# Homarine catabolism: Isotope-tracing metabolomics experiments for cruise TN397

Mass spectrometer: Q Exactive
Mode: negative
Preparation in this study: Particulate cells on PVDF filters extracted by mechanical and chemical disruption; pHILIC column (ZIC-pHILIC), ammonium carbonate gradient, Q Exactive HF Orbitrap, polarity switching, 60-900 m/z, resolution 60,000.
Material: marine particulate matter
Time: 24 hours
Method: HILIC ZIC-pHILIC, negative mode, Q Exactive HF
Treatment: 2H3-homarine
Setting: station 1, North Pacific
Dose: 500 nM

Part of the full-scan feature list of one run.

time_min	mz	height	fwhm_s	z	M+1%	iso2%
3.23	189.0889	8.5e4	5	-	-	-
3.23	110.0712	7.9e4	17	-	-	-
3.23	117.0447	7.7e4	51	-	-	-
3.23	203.0933	7.6e4	74	-	-	-
3.23	178.0616	7.3e4	23	-	-	-
3.23	227.1048	5.6e4	12	-	-	-
3.23	205.0727	4.4e4	8	-	-	-
3.23	158.0351	4.3e4	22	-	-	-
3.24	116.0243	2.3e5	30	-	-	-
3.24	202.0730	1.3e5	40	-	-	-
3.24	213.0890	1.1e5	10	-	-	-
3.24	117.0193	1.0e5	5	-	-	-
3.24	158.0715	9.1e4	27	-	-	-
3.24	169.0512	8.3e4	7	-	-	-
3.24	196.0624	7.7e4	67	-	-	-
3.24	112.0141	4.4e4	12	-	-	-
3.24	197.0828	4.1e4	12	-	-	-
3.24	135.0190	3.7e4	8	-	-	-
3.26	336.3277	7.8e4	89	-	-	-
3.26	96.0444	6.9e4	76	-	-	-
3.26	137.0711	4.4e4	7	-	-	-
3.28	233.0667	2.6e5	16	-	-	-
3.28	218.1046	7.8e4	21	-	-	-
3.28	239.1399	7.7e4	43	-	-	-
3.28	200.0572	4.5e4	8	-	-	-
3.29	228.0696	7.2e4	38	-	-	-
3.29	239.1129	4.4e4	36	-	-	-
3.31	114.9352	1.4e5	31	-	-	-
3.31	115.0026	5.6e4	13	-	-	-
3.31	170.0465	4.7e4	6	-	-	-
3.31	158.0544	4.3e4	7	-	-	-
3.32	201.0888	6.5e4	48	-	-	-
3.32	176.0935	4.6e4	13	-	-	-
3.35	68.0242	6.4e4	13	-	-	-
3.35	199.1700	5.9e4	22	-	-	-
3.35	116.0342	5.6e4	13	-	-	-
3.35	134.8936	4.5e4	8	-	-	-
3.35	127.0391	4.2e4	10	-	-	-
3.37	160.0700	5.2e4	8	-	-	-
3.38	108.0444	5.6e4	22	-	-	-
3.38	96.9837	4.9e4	27	-	-	-
3.40	213.0888	1.1e5	5	-	-	-
3.40	228.0886	6.2e4	27	-	-	-
3.40	99.0076	4.4e4	7	-	-	-
3.41	119.0353	8.8e4	24	-	-	-
3.41	134.0544	5.2e4	13	-	-	-
3.41	222.9697	4.5e4	13	-	-	-
3.43	102.0549	1.9e5	160	-	-	-
3.43	93.0276	8.4e4	49	-	-	-
3.43	179.0568	7.7e4	18	-	-	-
3.43	171.1383	7.1e4	8	-	-	-
3.43	129.0296	4.6e4	18	-	-	-
3.43	115.0138	3.9e4	7	-	-	-
3.46	61.9981	1.5e5	127	-	-	-
3.46	188.0573	1.2e5	13	-	-	-
3.46	80.0242	9.9e4	20	-	-	-
3.46	117.0197	9.6e4	16	-	-	-
3.46	125.0710	6.9e4	34	-	-	-
3.46	230.1048	6.1e4	23	-	-	-
3.46	124.0587	5.5e4	24	-	-	-
3.46	124.0133	5.2e4	12	-	-	-
3.46	189.0889	4.7e4	11	-	-	-
3.46	199.0616	4.6e4	7	-	-	-
3.46	152.0821	4.2e4	5	-	-	-
3.46	97.0508	3.8e4	9	-	-	-
3.47	61.0032	1.3e5	11	-	-	-
3.47	239.1398	8.6e4	31	-	-	-
3.47	61.0043	8.5e4	21	-	-	-
3.47	187.0732	6.3e4	16	-	-	-
3.47	151.0505	5.7e4	10	-	-	-
3.47	224.0937	4.1e4	8	-	-	-
3.49	93.0447	1.1e5	16	-	-	-
3.49	61.0362	1.0e5	36	-	-	-
3.51	110.9746	1.5e5	13	-	-	-
3.51	139.0616	3.7e4	14	-	-	-
3.52	78.9177	5.6e4	28	-	-	-
3.52	80.0106	5.2e4	18	-	-	-
3.54	84.0443	9.5e4	56	-	-	-
3.54	221.1544	5.6e4	22	-	-	-
3.55	176.0571	5.4e4	18	-	-	-
3.57	238.1277	4.9e4	14	-	-	-
3.58	249.0982	4.2e4	14	-	-	-
3.60	104.0243	1.6e5	46	-	-	-
3.60	122.0237	1.5e5	26	-	-	-
3.60	243.0998	6.6e4	15	-	-	-
3.60	139.9371	5.6e4	9	-	-	-
3.60	137.0710	5.6e4	7	-	-	-
3.60	148.0700	3.9e4	10	-	-	-
3.62	190.0729	1.4e5	46	-	-	-
3.62	159.0297	5.2e4	13	-	-	-
3.62	123.0302	4.9e4	11	-	-	-
3.63	84.9500	6.5e4	10	-	-	-
3.63	88.0392	5.9e4	34	-	-	-
3.65	82.9529	2.0e5	10	-	-	-
3.65	115.0057	5.9e4	27	-	-	-
3.65	311.1686	3.9e4	7	-	-	-
3.68	131.0434	5.0e4	27	-	-	-
3.69	178.0262	5.3e4	7	-	-	-
3.71	87.0075	2.7e5	31	-	-	-
3.71	126.0299	6.3e4	25	-	-	-
3.72	103.0389	1.7e5	16	-	-	-
3.72	155.0354	1.3e5	9	-	-	-
3.72	228.0887	7.0e4	23	-	-	-
3.72	147.0303	6.9e4	15	-	-	-
3.72	68.0242	6.8e4	10	-	-	-
3.72	115.0026	6.7e4	22	-	-	-
3.72	230.1047	5.6e4	10	-	-	-
3.72	151.0504	5.3e4	16	-	-	-
3.74	213.0891	1.1e5	19	-	-	-
3.74	169.0512	6.5e4	8	-	-	-
3.74	124.0585	5.6e4	7	-	-	-
3.74	157.0113	5.6e4	13	-	-	-
3.74	237.0892	5.6e4	8	-	-	-
3.74	108.0444	4.8e4	17	-	-	-
3.75	155.0011	9.0e4	17	-	-	-
3.75	93.0276	7.2e4	44	-	-	-
3.75	61.0430	5.6e4	8	-	-	-
3.77	149.0540	4.0e4	10	-	-	-
3.79	114.9352	1.1e5	10	-	-	-
3.79	197.0817	9.3e4	9	-	-	-
3.79	116.0342	5.9e4	8	-	-	-
3.79	137.0711	5.8e4	7	-	-	-
3.79	249.0459	4.8e4	22	-	-	-
3.80	93.0334	3.4e5	203	-	-	-
3.80	214.0801	1.2e5	68	-	-	-
3.80	207.0874	7.2e4	6	-	-	-
3.80	82.9598	6.3e4	33	-	-	-
3.80	100.0029	5.8e4	38	-	-	-
3.82	248.7661	8.1e4	10	-	-	-
3.82	211.9121	7.3e4	5	-	-	-
3.82	249.1777	6.4e4	10	-	-	-
3.83	78.9177	5.8e4	38	-	-	-
3.83	212.2349	5.4e4	4	-	-	-
3.83	109.9409	5.3e4	21	-	-	-
3.85	204.0886	1.1e5	10	-	-	-
3.85	119.0353	8.8e4	14	-	-	-
3.85	179.0569	8.4e4	11	-	-	-
3.85	93.0195	8.3e4	31	-	-	-
3.85	137.0540	6.2e4	14	-	-	-
3.85	147.0555	5.1e4	12	-	-	-
3.85	108.0322	4.6e4	15	-	-	-
3.85	97.0032	4.6e4	14	-	-	-
3.85	115.0138	4.1e4	7	-	-	-
3.85	141.0660	3.8e4	9	-	-	-
3.86	337.9061	4.8e4	25	-	-	-
3.88	187.1082	5.0e4	23	-	-	-
3.89	115.0753	2.5e5	163	-	-	-
3.89	176.0571	6.3e4	20	-	-	-
3.89	124.0581	5.4e4	6	-	-	-
3.89	177.0411	5.2e4	8	-	-	-
3.89	189.0887	5.2e4	6	-	-	-
3.89	238.1277	5.0e4	21	-	-	-
3.89	103.0291	4.2e4	10	-	-	-
3.91	215.0921	2.3e5	6	-	-	-
3.91	111.0076	5.5e4	14	-	-	-
3.92	207.0658	3.4e5	6	-	-	-
3.92	237.0889	4.5e4	7	-	-	-
3.92	283.6373	4.1e4	8	-	-	-
3.94	211.0972	1.7e5	6	-	-	-
3.94	124.0584	5.4e4	16	-	-	-
3.95	115.0389	2.0e5	33	-	-	-
3.95	163.0757	6.8e4	7	-	-	-
3.97	129.0183	1.3e5	30	-	-	-
3.97	114.0549	6.1e4	13	-	-	-
3.97	228.0695	5.2e4	48	-	-	-
4.00	211.0734	6.3e4	26	-	-	-
4.01	94.0399	1.1e5	8	-	-	-
4.01	117.0196	1.1e5	20	-	-	-
4.01	91.0389	6.4e4	51	-	-	-
4.01	95.9749	6.3e4	57	-	-	-
4.01	139.9371	4.9e4	13	-	-	-
4.01	88.0392	4.3e4	10	-	-	-
4.03	134.0462	6.8e4	40	-	-	-
4.03	149.0540	5.8e4	8	-	-	-
4.03	187.0732	5.6e4	24	-	-	-
4.03	200.0573	5.1e4	40	-	-	-
4.03	115.0138	4.6e4	8	-	-	-
4.03	132.0193	4.5e4	6	-	-	-
4.04	213.0886	1.2e5	9	-	-	-
4.04	230.1045	6.0e4	9	-	-	-
4.04	151.0392	5.2e4	9	-	-	-
4.06	151.0504	5.2e4	20	-	-	-
4.06	115.0026	5.0e4	10	-	-	-
4.06	337.9064	4.8e4	7	-	-	-
4.07	196.0624	9.2e4	12	-	-	-
4.07	121.0590	9.0e4	34	-	-	-
4.07	147.0303	6.8e4	16	-	-	-
4.07	131.0434	6.5e4	14	-	-	-
4.07	224.0941	4.8e4	12	-	-	-
4.07	116.0342	4.2e4	6	-	-	-
4.10	101.0232	8.1e4	23	-	-	-
4.10	125.0710	5.8e4	19	-	-	-
4.10	211.9123	4.6e4	11	-	-	-
4.14	61.0271	1.1e5	84	-	-	-
4.15	126.0298	5.6e4	29	-	-	-
4.15	154.0613	4.3e4	11	-	-	-
4.15	170.0465	3.8e4	13	-	-	-
4.18	213.0888	1.3e5	8	-	-	-
4.18	227.1047	6.9e4	12	-	-	-
4.18	150.0300	6.9e4	57	-	-	-
4.18	112.0141	6.9e4	5	-	-	-
4.18	143.0351	6.9e4	102	-	-	-
4.18	99.0552	6.2e4	32	-	-	-
4.18	88.0392	5.5e4	5	-	-	-
4.18	137.0539	4.9e4	10	-	-	-
4.18	110.0712	4.6e4	15	-	-	-
4.20	114.9352	1.1e5	35	-	-	-
4.20	96.9837	7.3e4	36	-	-	-
4.20	239.1128	4.2e4	33	-	-	-
4.21	214.0814	9.9e4	5	-	-	-
4.23	239.1058	8.6e4	45	-	-	-
4.23	155.0354	7.5e4	16	-	-	-
4.23	80.0242	7.2e4	25	-	-	-
4.23	249.0980	6.3e4	72	-	-	-
4.23	243.0997	5.9e4	16	-	-	-
4.23	147.0554	5.4e4	6	-	-	-
4.23	242.1047	4.8e4	5	-	-	-
4.23	126.0662	3.9e4	6	-	-	-
4.24	115.0291	8.6e4	49	-	-	-
4.24	237.0891	6.7e4	15	-	-	-
4.24	189.0888	5.6e4	6	-	-	-
4.24	221.1543	5.3e4	15	-	-	-
4.24	124.0539	4.5e4	14	-	-	-
4.26	61.0041	7.0e4	13	-	-	-
4.27	61.9981	1.3e5	36	-	-	-
4.27	238.1275	3.9e4	7	-	-	-
4.29	139.0615	5.3e4	26	-	-	-
4.30	172.9572	1.4e5	39	-	-	-
4.32	211.9120	6.1e4	10	-	-	-
4.32	180.0775	4.1e4	6	-	-	-
4.33	87.0188	9.4e4	31	-	-	-
4.33	93.0195	8.7e4	19	-	-	-
4.33	193.0727	5.9e4	28	-	-	-
4.33	91.0389	4.4e4	5	-	-	-
4.35	119.0353	7.6e4	23	-	-	-
4.35	85.0032	4.5e4	8	-	-	-
4.36	210.0591	2.1e5	34	-	-	-
4.36	213.0892	1.3e5	11	-	-	-
4.36	96.0192	8.4e4	16	-	-	-
4.36	151.0505	6.6e4	7	-	-	-
4.36	164.0569	4.0e4	10	-	-	-
4.38	146.0463	1.0e5	8	-	-	-
4.38	188.0572	1.0e5	18	-	-	-
4.38	83.0432	8.0e4	10	-	-	-
4.38	179.0568	6.0e4	17	-	-	-
4.38	176.0933	4.8e4	5	-	-	-
4.39	80.0106	4.7e4	5	-	-	-
4.41	61.0271	1.1e5	34	-	-	-
4.41	112.0141	8.1e4	19	-	-	-
4.42	139.9371	6.9e4	12	-	-	-
4.42	115.0049	5.5e4	24	-	-	-
4.44	128.0343	8.3e4	91	-	-	-
4.44	109.9409	6.3e4	23	-	-	-
4.44	96.0443	6.3e4	10	-	-	-
4.44	160.0700	4.3e4	11	-	-	-
4.46	214.0809	1.3e5	27	-	-	-
4.46	117.0193	1.1e5	10	-	-	-
4.46	134.0544	6.6e4	7	-	-	-
4.46	180.0775	4.8e4	5	-	-	-
4.49	91.0389	5.5e4	8	-	-	-
4.49	88.0393	4.0e4	9	-	-	-
4.50	164.0457	7.8e4	11	-	-	-
4.50	93.0447	7.3e4	11	-	-	-
4.50	115.0138	5.4e4	10	-	-	-
4.50	124.0069	4.4e4	13	-	-	-
4.52	191.0933	1.1e5	9	-	-	-
4.52	169.0512	9.3e4	29	-	-	-
4.52	199.1699	7.2e4	50	-	-	-
4.52	112.0504	6.5e4	10	-	-	-
4.53	62.9841	1.5e5	15	-	-	-
4.53	171.1383	6.6e4	80	-	-	-
4.53	221.1543	6.5e4	31	-	-	-
4.53	77.9684	4.9e4	9	-	-	-
4.55	63.9913	2.6e5	15	-	-	-
4.55	209.9487	2.2e5	12	-	-	-
4.56	273.0763	1.0e5	16	-	-	-
4.58	124.0533	5.5e4	6	-	-	-
4.59	228.0695	7.1e4	25	-	-	-
4.59	116.9334	5.8e4	51	-	-	-
4.59	227.2016	5.5e4	11	-	-	-
4.61	137.9396	3.2e5	203	-	-	-
4.61	146.9650	2.0e5	17	-	-	-
4.61	61.9981	1.4e5	9	-	-	-
4.61	61.0360	1.1e5	75	-	-	-
4.61	61.0368	9.1e4	16	-	-	-
4.61	239.1399	5.3e4	8	-	-	-
4.62	61.1153	2.3e5	40	-	-	-
4.62	238.1275	6.3e4	18	-	-	-
4.64	235.9534	8.0e4	26	-	-	-
4.65	196.0624	9.4e4	10	-	-	-
4.65	189.0889	6.8e4	13	-	-	-
4.65	117.0910	6.7e4	16	-	-	-
4.65	101.0344	6.4e4	14	-	-	-
4.65	239.1129	4.7e4	10	-	-	-
4.68	61.0015	2.3e5	7	-	-	-
4.68	91.0389	4.6e4	6	-	-	-
4.70	228.0887	6.1e4	22	-	-	-
4.70	109.9409	6.0e4	23	-	-	-
4.70	200.0573	5.3e4	8	-	-	-
4.70	211.9118	5.2e4	13	-	-	-
4.71	134.0460	1.4e5	5	-	-	-
4.71	201.0888	8.3e4	12	-	-	-
4.71	243.0997	4.8e4	7	-	-	-
4.73	96.0192	9.2e4	5	-	-	-
4.73	112.0141	6.5e4	5	-	-	-
4.73	178.0615	6.4e4	12	-	-	-
4.73	193.0726	6.3e4	11	-	-	-
4.73	141.0659	5.0e4	6	-	-	-
4.79	213.0889	1.0e5	17	-	-	-
4.79	143.0353	9.9e4	12	-	-	-
4.79	148.1123	6.0e4	5	-	-	-
4.79	154.9466	4.1e4	5	-	-	-
4.80	199.1699	6.2e4	38	-	-	-
4.80	248.7660	5.3e4	6	-	-	-
4.82	115.0056	5.3e4	17	-	-	-
4.82	176.0934	4.9e4	7	-	-	-
4.84	187.0812	4.4e4	5	-	-	-
4.85	149.0460	3.7e5	26	-	-	-
4.85	98.0236	3.7e5	10	-	-	-
4.85	162.0665	3.3e5	32	-	-	-
4.85	189.0776	2.9e5	15	-	-	-
4.85	125.0346	2.7e5	5	-	-	-
4.85	161.0461	2.4e5	11	-	-	-
4.85	98.0348	2.3e5	6	-	-	-
4.85	112.0505	2.3e5	5	-	-	-
4.85	137.0347	2.2e5	4	-	-	-
4.85	113.0345	2.2e5	17	-	-	-
4.85	94.0399	2.1e5	10	-	-	-
4.85	140.0456	2.1e5	5	-	-	-
4.85	119.0240	2.1e5	5	-	-	-
4.85	146.0350	2.1e5	11	-	-	-
4.85	173.0460	2.0e5	6	-	-	-
4.85	93.0195	1.9e5	5	-	-	-
4.85	179.0568	1.9e5	8	-	-	-
4.85	152.0457	1.8e5	25	-	-	-
4.85	137.0458	1.8e5	4	-	-	-
4.85	96.9589	1.8e5	5	-	-	-
4.85	94.0035	1.8e5	5	-	-	-
4.85	84.0272	1.7e5	10	-	-	-
4.85	138.0299	1.7e5	6	-	-	-
4.85	158.0464	1.6e5	13	-	-	-
4.85	112.0394	1.6e5	4	-	-	-
4.85	164.0457	1.6e5	6	-	-	-
4.85	123.0189	1.5e5	6	-	-	-
4.85	188.0572	1.5e5	11	-	-	-
4.85	154.0613	1.3e5	11	-	-	-
4.85	150.0300	1.3e5	9	-	-	-
4.85	147.0303	1.3e5	15	-	-	-
4.85	139.0615	1.3e5	9	-	-	-
4.85	201.0888	1.2e5	6	-	-	-
4.85	115.0502	1.1e5	17	-	-	-
4.85	191.0568	1.1e5	16	-	-	-
4.85	110.0236	1.1e5	5	-	-	-
4.85	126.0662	1.1e5	12	-	-	-
4.85	110.0713	1.0e5	4	-	-	-
4.85	126.0299	1.0e5	15	-	-	-
4.85	112.0142	9.6e4	5	-	-	-
4.85	187.0732	9.3e4	36	-	-	-
4.85	159.0303	8.7e4	11	-	-	-
4.85	108.0443	8.5e4	22	-	-	-
4.85	176.0571	8.0e4	12	-	-	-
4.85	255.0999	7.0e4	15	-	-	-
4.85	85.0031	6.0e4	16	-	-	-
4.85	182.0464	5.3e4	7	-	-	-
4.85	207.0881	5.2e4	9	-	-	-
4.85	140.0707	4.4e4	9	-	-	-
4.87	176.0823	9.0e4	15	-	-	-
4.87	139.9372	5.3e4	38	-	-	-
4.88	205.1593	1.6e5	146	-	-	-
4.88	237.0892	7.0e4	7	-	-	-
4.90	76.0028	2.8e5	4	-	-	-
4.90	104.0243	2.5e5	10	-	-	-
4.90	92.0324	1.7e5	15	-	-	-
4.90	119.0353	1.0e5	21	-	-	-
4.90	117.0447	1.0e5	25	-	-	-
4.90	97.0031	6.9e4	20	-	-	-
4.90	119.0433	5.8e4	14	-	-	-
4.90	131.0434	5.7e4	9	-	-	-
4.90	112.0585	4.8e4	11	-	-	-
4.94	144.0558	3.3e5	18	-	-	-
4.94	84.0191	3.1e5	5	-	-	-
4.94	102.0549	1.9e5	147	-	-	-
4.94	164.0822	1.5e5	15	-	-	-
4.94	109.0508	1.5e5	5	-	-	-
4.94	117.0195	1.2e5	29	-	-	-
4.94	155.0355	1.1e5	26	-	-	-
4.94	227.1049	9.4e4	10	-	-	-
4.94	99.0552	8.9e4	20	-	-	-
4.94	239.1059	8.5e4	63	-	-	-
4.94	125.0710	8.2e4	45	-	-	-
4.94	229.0843	7.4e4	13	-	-	-
4.94	170.0464	7.3e4	14	-	-	-
4.94	164.0569	7.3e4	12	-	-	-
4.94	187.0983	6.1e4	12	-	-	-
4.94	129.0299	6.1e4	11	-	-	-
4.94	124.0586	4.9e4	9	-	-	-
4.94	123.0382	4.8e4	11	-	-	-
4.96	138.0663	4.0e5	14	-	-	-
4.96	116.0243	2.9e5	26	-	-	-
4.96	172.0621	2.7e5	15	-	-	-
